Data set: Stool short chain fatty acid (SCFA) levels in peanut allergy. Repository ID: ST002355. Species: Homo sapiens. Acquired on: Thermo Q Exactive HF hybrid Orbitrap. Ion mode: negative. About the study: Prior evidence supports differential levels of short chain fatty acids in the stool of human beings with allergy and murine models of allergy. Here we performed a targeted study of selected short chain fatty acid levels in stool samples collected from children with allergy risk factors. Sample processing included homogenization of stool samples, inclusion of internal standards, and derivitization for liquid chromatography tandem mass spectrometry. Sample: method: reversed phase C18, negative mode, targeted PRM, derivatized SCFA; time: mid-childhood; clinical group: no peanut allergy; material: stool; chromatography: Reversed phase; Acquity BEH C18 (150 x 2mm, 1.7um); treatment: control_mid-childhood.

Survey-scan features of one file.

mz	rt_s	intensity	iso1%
174.9144	368	2.4e4	-
180.9290	368	1.2e4	-
272.9447	368	6.4e3	-
228.9942	368	5.0e3	-
187.8733	368	4.9e3	-
207.9759	368	5.8e3	-
159.8862	368	5.1e3	-
163.0394	368	5.0e3	-
359.8533	368	4.9e3	-
280.9387	368	4.9e3	-
171.9405	368	5.0e3	-
298.8879	368	4.6e3	-
174.9975	369	2.3e4	-
182.9213	369	1.8e4	-
407.8730	369	9.2e3	-
296.0893	369	6.9e3	-
356.9247	369	5.2e3	-
363.8894	369	4.7e3	-
234.1582	369	8.4e3	-
352.8728	369	7.7e3	-
366.1313	369	6.8e3	-
270.9490	369	6.0e3	-
324.9086	369	5.3e3	-
209.8337	369	4.9e3	-
287.9132	369	4.9e3	-
207.8366	369	1.4e4	-
423.8440	369	4.8e3	-
171.0658	370	2.4e4	-
247.9627	370	7.2e3	-
267.8873	370	6.1e3	-
423.0085	370	2.5e4	-
199.8992	370	1.0e4	-
263.1504	370	1.0e4	-
333.8956	370	7.6e3	-
344.9797	370	6.0e3	-
237.8977	370	5.9e3	-
165.9301	370	5.8e3	-
295.9058	370	5.7e3	-
239.0539	370	5.5e3	-
210.9297	370	5.3e3	-
164.8949	370	5.0e3	-
235.9626	370	4.9e3	-
181.0163	370	1.1e4	-
322.1119	370	6.5e3	-
457.0900	370	6.4e3	-
250.0473	370	5.0e3	-
384.1104	371	2.4e4	-
235.9911	371	1.2e4	-
169.0501	371	7.8e3	-
489.8304	371	6.4e3	-
249.0310	371	4.9e3	-
303.9326	371	4.9e3	-
174.9335	371	4.7e3	-
241.1024	371	1.3e4	-
351.9015	371	8.0e3	-
357.0913	371	6.3e3	-
166.0137	371	6.2e3	-
300.9325	371	5.6e3	-
481.8776	371	5.2e3	-
332.9326	371	4.9e3	-
339.9103	371	9.0e3	-
193.9319	371	5.6e3	-
314.8745	371	5.1e3	-
163.8968	371	4.9e3	-
174.9149	372	2.3e4	-
354.8962	372	5.9e3	-
261.8928	372	5.5e3	-
235.8628	372	1.2e4	-
180.9300	372	1.2e4	-
179.0345	372	6.7e3	-
207.9759	372	5.5e3	-
248.8917	372	5.2e3	-
167.0708	372	4.7e3	-
295.0511	372	1.8e4	-
374.0783	372	9.8e3	-
238.0834	372	8.5e3	-
242.8766	372	6.7e3	-
198.9224	372	5.9e3	-
199.0973	372	5.2e3	-
193.0503	372	4.9e3	-
183.9127	372	4.7e3	-
294.9153	372	4.5e3	-
160.8414	372	8.0e3	-
240.0450	372	6.8e3	-
191.1074	372	5.5e3	-
333.0848	372	4.9e3	-
334.8812	372	4.9e3	-
192.9324	372	4.6e3	-
311.0826	373	1.6e4	-
347.0593	373	8.0e3	-
162.8384	373	5.0e3	-
250.8844	373	4.9e3	-
239.9352	373	4.9e3	-
226.9001	373	4.6e3	-
350.8590	373	9.3e3	-
353.9594	373	1.8e4	-
182.9214	373	1.7e4	-
265.8514	373	8.4e3	-
300.9197	373	5.1e3	-
240.9031	373	4.8e3	-
475.8605	373	4.7e3	-
193.9264	373	4.6e3	-
325.0560	373	1.0e4	-
276.9224	373	5.9e3	-
320.0642	374	1.7e4	-
268.0944	374	5.2e3	-
155.8734	374	5.0e3	-
355.9570	374	1.5e4	-
287.9062	374	9.6e3	-
272.9547	374	7.9e3	-
288.9151	374	6.0e3	-
254.9268	374	4.7e3	-
274.9608	374	6.5e3	-
423.8439	374	5.6e3	-
244.8883	374	5.3e3	-
433.8375	374	4.6e3	-
199.8993	374	1.0e4	-
354.9674	374	6.2e3	-
222.9062	374	5.6e3	-
259.9192	374	5.4e3	-
169.0864	374	4.6e3	-
180.8123	375	9.0e3	-
261.1348	375	8.9e3	-
196.8847	375	6.8e3	-
323.9388	375	6.6e3	-
441.8934	375	6.0e3	-
354.8967	375	5.4e3	-
160.9148	375	5.1e3	-
291.1105	375	1.7e4	-
272.9447	375	6.8e3	-
189.0529	375	6.1e3	-
155.0706	375	5.9e3	-
396.8826	375	5.9e3	-
193.9319	375	5.5e3	-
384.8631	375	5.9e3	-
156.9151	375	5.2e3	-
207.0510	375	5.1e3	-
377.8583	375	4.9e3	-
180.9305	376	8.2e3	-
256.9374	376	5.0e3	-
348.8598	376	4.9e3	-
422.9457	376	4.8e3	-
216.9371	376	4.8e3	-
162.9819	376	4.6e3	-
174.9969	376	2.2e4	-
162.8385	376	5.8e3	-
380.9235	377	4.7e3	-
199.8989	377	9.9e3	-
204.9367	377	6.6e3	-
264.9097	377	4.7e3	-
296.0894	377	5.1e3	-
315.8643	377	6.7e3	-
294.1294	377	6.3e3	-
280.9386	377	6.2e3	-
237.8977	377	5.7e3	-
322.1526	377	5.6e3	-
186.9336	377	4.9e3	-
224.9134	378	7.4e3	-
284.9324	378	5.9e3	-
317.8927	378	5.9e3	-
165.9300	378	5.2e3	-
453.9272	378	4.8e3	-
284.1418	378	2.4e4	-
235.8608	378	1.1e4	-
323.1003	378	7.4e3	-
242.8763	378	7.1e3	-
166.0139	378	6.5e3	-
347.1375	378	6.2e3	-
173.1179	378	6.1e3	-
290.9496	378	5.6e3	-
292.8709	378	5.5e3	-
481.8775	378	5.4e3	-
433.8375	378	4.7e3	-
182.9212	378	1.9e4	-
181.9170	378	1.1e4	-
376.9046	378	1.0e4	-
158.0145	378	6.1e3	-
184.9183	379	9.0e3	-
287.0791	379	8.6e3	-
267.8873	379	5.5e3	-
271.9023	379	5.2e3	-
174.9140	379	2.4e4	-
235.8632	379	1.1e4	-
172.8675	379	5.8e3	-
259.9197	379	5.7e3	-
344.9797	379	4.7e3	-
468.8977	379	6.3e3	-
392.8471	379	5.4e3	-
324.9087	379	5.2e3	-
240.9249	379	4.9e3	-
453.8561	379	4.8e3	-
308.9168	380	2.1e4	-
250.0472	380	8.5e3	-
249.9194	380	8.3e3	-
193.9264	380	5.2e3	-
279.1103	380	7.4e3	-
362.1842	380	4.6e3	-
365.9028	380	4.6e3	-
226.9008	380	5.9e3	-
278.9715	380	5.8e3	-
